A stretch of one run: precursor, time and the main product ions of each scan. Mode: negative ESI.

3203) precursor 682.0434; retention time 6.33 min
mzs: [60.9218, 60.9250, 143.0109, 160.8418, 213.0141, 229.0083, 239.0090, 453.0335, 650.0573, 682.0422]
intensities: [4, 8, 18, 7, 38, 5, 7, 100, 7, 47]

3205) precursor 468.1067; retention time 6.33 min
mzs: [160.8416, 433.1395, 468.1067]
intensities: [100, 4, 34]

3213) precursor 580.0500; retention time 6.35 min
mzs: [60.9228, 60.9258, 301.7078, 347.0327, 367.0352, 427.9184, 491.0464, 559.0338, 560.0449, 580.0500]
intensities: [1, 1, 2, 1, 9, 1, 2, 1, 1, 100]

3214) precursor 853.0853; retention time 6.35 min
mzs: [75.0673, 114.9772, 156.7995, 213.0137, 218.9389, 218.9643, 279.2336, 282.8308, 394.9555, 539.4324, 795.5214, 853.0948]
intensities: [19, 18, 21, 20, 68, 42, 56, 24, 22, 22, 20, 100]

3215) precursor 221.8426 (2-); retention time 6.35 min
mzs: [162.8385, 176.8365, 203.8317, 204.8842, 221.8425]
intensities: [19, 2, 2, 1, 100]

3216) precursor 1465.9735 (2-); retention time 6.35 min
mzs: [168.7284, 215.9458, 654.5471, 799.2170, 945.9201, 1407.7413]
intensities: [8, 100, 9, 11, 10, 11]

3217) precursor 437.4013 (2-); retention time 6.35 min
mzs: [57.0335, 60.7448, 88.5926, 122.3399, 128.8780, 152.9952, 215.9231, 215.9493, 225.0791, 258.6618, 376.9817, 393.4121, 396.9887, 437.4012]
intensities: [3, 5, 2, 3, 4, 8, 14, 14, 3, 3, 5, 3, 5, 100]

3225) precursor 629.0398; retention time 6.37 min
mzs: [60.9249, 207.0111, 293.2504, 347.3783, 609.0345, 629.0396]
intensities: [4, 1, 2, 2, 2, 100]

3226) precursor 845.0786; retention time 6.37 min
mzs: [59.5276, 60.5705, 96.2786, 109.7508, 122.7288, 219.1173, 219.1425, 274.5645, 845.0746]
intensities: [52, 73, 40, 40, 40, 100, 87, 50, 80]

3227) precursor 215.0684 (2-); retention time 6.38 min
mzs: [122.8933, 125.8725, 126.8802, 128.9946, 157.8626, 166.9916, 170.8705, 182.8584, 194.9870, 215.0694, 219.1341]
intensities: [4, 100, 7, 4, 29, 10, 4, 12, 15, 4, 7]

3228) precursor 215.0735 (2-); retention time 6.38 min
mzs: [122.8934, 125.8725, 126.8806, 128.9952, 153.1278, 157.8624, 159.0427, 166.9926, 182.8598, 194.9875, 215.0698]
intensities: [4, 100, 6, 6, 5, 25, 5, 12, 15, 19, 4]

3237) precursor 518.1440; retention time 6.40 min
mzs: [116.1131, 125.8726, 126.8794, 157.8624, 160.8421, 162.8384, 219.0169, 219.0428, 301.7025, 409.1384, 458.9856, 482.1646]
intensities: [7, 39, 10, 9, 13, 18, 14, 26, 8, 100, 7, 14]

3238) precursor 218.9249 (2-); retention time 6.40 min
mzs: [60.5695, 61.9873, 127.8690, 129.8660, 132.9897, 142.8971, 154.9920, 160.8417, 170.9867, 174.9896, 175.0374, 178.9925, 184.8766, 190.9918, 198.9820, 198.9998, 201.8338, 201.8797, 202.8864]
intensities: [7, 8, 7, 15, 11, 7, 7, 100, 14, 45, 10, 18, 15, 11, 21, 23, 32, 8, 13]

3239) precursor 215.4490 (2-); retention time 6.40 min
mzs: [125.8725, 126.8802, 157.8625, 166.9917, 182.8597, 194.9878]
intensities: [100, 8, 27, 5, 7, 10]

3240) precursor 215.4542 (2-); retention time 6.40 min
mzs: [125.8725, 126.8799, 157.8625, 166.9921, 170.8705, 182.8597, 194.9872]
intensities: [100, 6, 28, 5, 5, 7, 11]

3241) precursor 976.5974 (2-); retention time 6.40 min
mzs: [72.7672, 81.0475, 185.1550, 199.4554, 220.4652, 254.9976, 301.7082, 320.6209, 327.2337, 417.4829, 676.5946, 703.0020]
intensities: [38, 35, 60, 42, 36, 37, 100, 46, 70, 38, 37, 52]

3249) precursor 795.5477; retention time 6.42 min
mzs: [96.9588, 281.2491, 513.2881, 795.5460]
intensities: [5, 100, 7, 42]

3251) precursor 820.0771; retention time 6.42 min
mzs: [60.9253, 235.1105, 288.9294, 455.4582, 820.0818]
intensities: [21, 12, 13, 13, 100]

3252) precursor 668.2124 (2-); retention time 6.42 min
mzs: [56.9549, 60.5723, 63.3251, 86.2521, 118.2605, 160.8417, 219.0169, 301.6582, 416.0760, 516.7735, 579.5506, 668.2045]
intensities: [4, 9, 5, 4, 4, 100, 15, 4, 10, 4, 5, 21]

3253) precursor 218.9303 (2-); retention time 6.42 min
mzs: [61.9874, 127.8692, 128.8699, 129.8664, 132.9899, 154.9926, 157.8846, 158.8926, 159.8935, 160.8416, 166.8656, 170.9865, 174.9897, 175.0377, 178.9931, 184.8765, 190.9927, 198.9815, 199.0000, 201.8346, 201.8797, 202.8866]
intensities: [6, 6, 6, 13, 5, 6, 5, 5, 5, 100, 6, 11, 44, 8, 14, 10, 10, 20, 20, 21, 8, 9]

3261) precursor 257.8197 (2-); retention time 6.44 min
mzs: [219.8455, 221.8425]
intensities: [48, 100]

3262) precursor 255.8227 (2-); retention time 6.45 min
mzs: [219.8455]
intensities: [100]

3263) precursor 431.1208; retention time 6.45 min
mzs: [60.9244, 143.0492, 160.8415, 162.8386, 171.0562, 173.0580, 199.0376, 231.0101, 231.0753, 390.9928, 411.0012, 431.1181]
intensities: [7, 5, 43, 17, 5, 38, 60, 8, 100, 10, 15, 19]

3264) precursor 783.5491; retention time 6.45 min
mzs: [79.0669, 197.1978, 223.7851, 257.1178, 269.2492, 403.8675, 783.5452]
intensities: [9, 9, 9, 8, 100, 8, 49]

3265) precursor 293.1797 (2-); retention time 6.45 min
mzs: [60.6271, 96.9591, 217.5163, 252.9881, 272.9988, 293.1797]
intensities: [2, 48, 6, 5, 4, 100]

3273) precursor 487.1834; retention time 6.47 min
mzs: [73.0397, 85.0395, 173.0581, 215.7817, 215.8066, 259.1068, 487.1838]
intensities: [68, 8, 6, 7, 23, 100, 64]

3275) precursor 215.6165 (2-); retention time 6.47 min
mzs: [125.8724, 126.8802, 157.8625, 166.9919, 194.9873]
intensities: [100, 6, 27, 4, 6]

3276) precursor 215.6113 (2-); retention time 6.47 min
mzs: [125.8724, 126.8802, 157.8627, 166.9935, 194.9879]
intensities: [100, 7, 27, 5, 7]

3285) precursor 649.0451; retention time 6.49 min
mzs: [60.9220, 159.0495, 167.8312, 213.0137, 347.0090, 403.1190, 435.0230, 580.0538, 629.0451, 649.0457]
intensities: [4, 1, 1, 3, 2, 1, 22, 1, 3, 100]

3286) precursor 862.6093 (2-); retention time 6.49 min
mzs: [60.9215, 68.5996, 77.4138, 85.2324, 105.6074, 106.4120, 213.0146, 291.6073, 301.6492, 701.8626]
intensities: [100, 32, 28, 28, 29, 42, 87, 31, 29, 55]

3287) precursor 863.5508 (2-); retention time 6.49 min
mzs: [60.9281, 69.0985, 85.0331, 86.9043, 96.3526, 213.0150, 701.5081]
intensities: [72, 29, 28, 27, 25, 100, 61]

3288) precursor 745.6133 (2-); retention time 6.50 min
mzs: [109.4011, 160.8403, 169.4195, 190.0655, 219.5177, 401.8353, 699.6060, 1287.4269]
intensities: [24, 25, 25, 25, 100, 25, 43, 29]

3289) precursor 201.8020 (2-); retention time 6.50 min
mzs: [141.8675, 159.8929, 164.8356, 166.8327, 201.8018, 219.8455]
intensities: [7, 14, 100, 29, 78, 6]

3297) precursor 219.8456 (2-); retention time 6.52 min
mzs: [129.8663, 159.8930, 160.8416, 184.8762, 201.8348, 201.8803, 202.8869, 219.8455]
intensities: [2, 1, 11, 1, 2, 1, 2, 100]

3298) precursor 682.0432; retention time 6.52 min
mzs: [88.0468, 92.9948, 143.0105, 160.8419, 213.0145, 216.1022, 216.1280, 229.0093, 239.0125, 344.2306, 453.0343, 650.0546, 682.0446]
intensities: [4, 5, 26, 5, 37, 29, 16, 8, 5, 5, 100, 13, 48]

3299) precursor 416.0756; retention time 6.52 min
mzs: [160.8416, 416.0760]
intensities: [100, 31]

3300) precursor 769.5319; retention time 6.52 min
mzs: [60.9205, 60.9245, 60.9282, 60.9312, 255.2330, 769.5324]
intensities: [15, 11, 15, 15, 100, 48]

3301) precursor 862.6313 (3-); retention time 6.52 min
mzs: [435.0212, 701.7709]
intensities: [75, 100]

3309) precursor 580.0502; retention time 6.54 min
mzs: [60.9252, 293.1995, 367.0364, 373.0863, 491.0468, 511.0389, 530.0553, 559.0370, 560.0409, 580.0502]
intensities: [1, 1, 9, 1, 1, 1, 1, 2, 2, 100]

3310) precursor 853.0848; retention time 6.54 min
mzs: [219.1166, 219.1422, 249.8228, 261.9264, 385.0286, 756.5809, 853.0911]
intensities: [50, 26, 14, 15, 16, 17, 100]

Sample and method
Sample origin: Danio rerio
Mass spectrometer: Thermo Q Exactive HF-X Orbitrap
Time: 4 weeks
Method: reversed phase C18, positive/negative switching, lipidomics
Genotype: wild type
Material: muscle
Sample: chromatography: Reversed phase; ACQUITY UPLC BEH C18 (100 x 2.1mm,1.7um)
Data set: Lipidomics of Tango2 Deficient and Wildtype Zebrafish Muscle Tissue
